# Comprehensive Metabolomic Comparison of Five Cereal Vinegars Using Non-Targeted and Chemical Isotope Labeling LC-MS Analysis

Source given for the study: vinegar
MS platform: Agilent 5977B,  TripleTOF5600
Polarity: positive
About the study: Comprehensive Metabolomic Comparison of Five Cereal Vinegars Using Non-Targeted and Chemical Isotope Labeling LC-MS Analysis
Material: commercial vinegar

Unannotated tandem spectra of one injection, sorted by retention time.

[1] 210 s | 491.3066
72.082 (34), 132.105 (8), 144.102 (20), 172.094 (13), 213.152 (8), 231.168 (100)

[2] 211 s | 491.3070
72.082 (19), 132.104 (8), 144.104 (14), 156.076 (6), 172.096 (12), 213.170 (5), 231.170 (100), 261.145 (14)

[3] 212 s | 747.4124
314.178 (5), 427.253 (6), 473.239 (29), 473.264 (10), 516.240 (10), 517.229 (19), 517.255 (100), 747.421 (12)

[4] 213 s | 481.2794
55.057 (8), 72.079 (4), 72.085 (21), 132.103 (7), 231.166 (100), 273.101 (5), 319.132 (6)

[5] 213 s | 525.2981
72.082 (37), 231.171 (100), 295.159 (12)

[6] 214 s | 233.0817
55.058 (17), 56.055 (8), 56.946 (14), 56.967 (6), 72.085 (62), 72.934 (24), 73.087 (29), 86.098 (21), 100.932 (4), 120.054 (12), 124.023 (12), 164.020 (14), 190.032 (10), 191.034 (41), 191.046 (16), 233.084 (100)

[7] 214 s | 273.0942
56.965 (48), 67.986 (11), 68.055 (15), 77.037 (16), 87.046 (4), 91.053 (9), 107.051 (9), 119.048 (10), 130.998 (36), 132.989 (26), 136.074 (45), 144.995 (41), 174.023 (74), 175.010 (18), 204.026 (6), 204.040 (6), 213.125 (13), 273.092 (100)

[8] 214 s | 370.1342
135.033 (14), 161.045 (15), 178.072 (100), 206.038 (10), 224.079 (55), 232.056 (5), 250.065 (10), 276.087 (7), 278.058 (5)

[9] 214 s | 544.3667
70.070 (5), 169.145 (38), 197.121 (34), 314.206 (100)

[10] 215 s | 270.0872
121.010 (49), 134.069 (5), 149.005 (100), 151.024 (4), 165.082 (6), 181.029 (22)

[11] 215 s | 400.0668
72.934 (15), 107.045 (13), 136.074 (42), 146.969 (10), 174.022 (67), 189.991 (38), 192.013 (25), 192.030 (15), 207.981 (15), 207.999 (32), 208.013 (14), 208.042 (12), 208.095 (29), 220.036 (9), 230.045 (23), 235.995 (39), 246.011 (20), 248.052 (10), 262.011 (14), 263.017 (14), 264.027 (100), 285.118 (16), 290.013 (11), 305.999 (15), 308.010 (11), 308.023 (11), 324.102 (31), 328.045 (40)

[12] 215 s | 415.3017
70.066 (9), 84.084 (4), 86.097 (23), 99.046 (3), 110.072 (10), 116.076 (5), 127.033 (3), 129.100 (18), 144.096 (5), 145.048 (16), 173.055 (2), 182.082 (2), 182.090 (6), 185.164 (15), 186.119 (25), 201.128 (10), 203.106 (14), 224.135 (7), 245.097 (5), 253.149 (5), 266.100 (5), 282.178 (8), 285.191 (10), 295.156 (5), 295.172 (10), 300.202 (10), 302.231 (5), 415.302 (100)
